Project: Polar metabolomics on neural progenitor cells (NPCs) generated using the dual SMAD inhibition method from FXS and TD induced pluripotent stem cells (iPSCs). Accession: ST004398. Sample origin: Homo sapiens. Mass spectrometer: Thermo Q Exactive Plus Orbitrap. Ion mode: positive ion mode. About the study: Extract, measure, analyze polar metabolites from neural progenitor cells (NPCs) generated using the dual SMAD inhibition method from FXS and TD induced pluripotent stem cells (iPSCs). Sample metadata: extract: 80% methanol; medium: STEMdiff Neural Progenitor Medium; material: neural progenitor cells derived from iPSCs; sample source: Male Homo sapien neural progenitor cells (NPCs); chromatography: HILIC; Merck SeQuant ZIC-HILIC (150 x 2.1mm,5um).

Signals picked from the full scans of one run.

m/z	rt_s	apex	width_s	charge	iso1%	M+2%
176.116	788	1.7e6	29	1	8	-
219.109	788	1.4e6	21	1	9	-
158.092	788	8.8e5	26	1	9	-
130.098	788	8.1e5	27	1	7	-
175.127	789	7.6e5	30	-	-	-
72.081	791	1.4e6	9	-	-	-
88.076	801	3.1e6	11	-	-	-
74.097	803	5.9e6	19	-	-	-
123.055	808	4.2e6	307	-	-	-
86.097	814	1.6e6	6	-	-	-
104.107	814	1.3e6	6	-	-	-
74.097	818	5.4e6	9	-	-	-
74.097	825	5.1e6	6	-	-	-
171.149	834	5.4e6	470	-	-	-
74.097	834	5.1e6	12	-	-	-
123.056	857	4.4e6	25	-	-	-
74.097	860	6.3e6	16	-	-	-
88.076	860	3.2e6	60	-	-	-
74.097	887	6.4e6	13	-	-	-
171.149	887	5.5e6	113	-	-	-
74.097	893	6.7e6	10	-	-	-
74.097	902	6.3e6	7	-	-	-
74.097	916	7.1e6	19	-	-	-
74.097	926	6.8e6	7	-	-	-
88.076	930	3.5e6	78	-	-	-
74.097	933	6.9e6	12	-	-	-
74.097	943	7.0e6	27	-	-	-
74.097	949	7.1e6	9	-	-	-
171.149	982	5.6e6	27	-	-	-
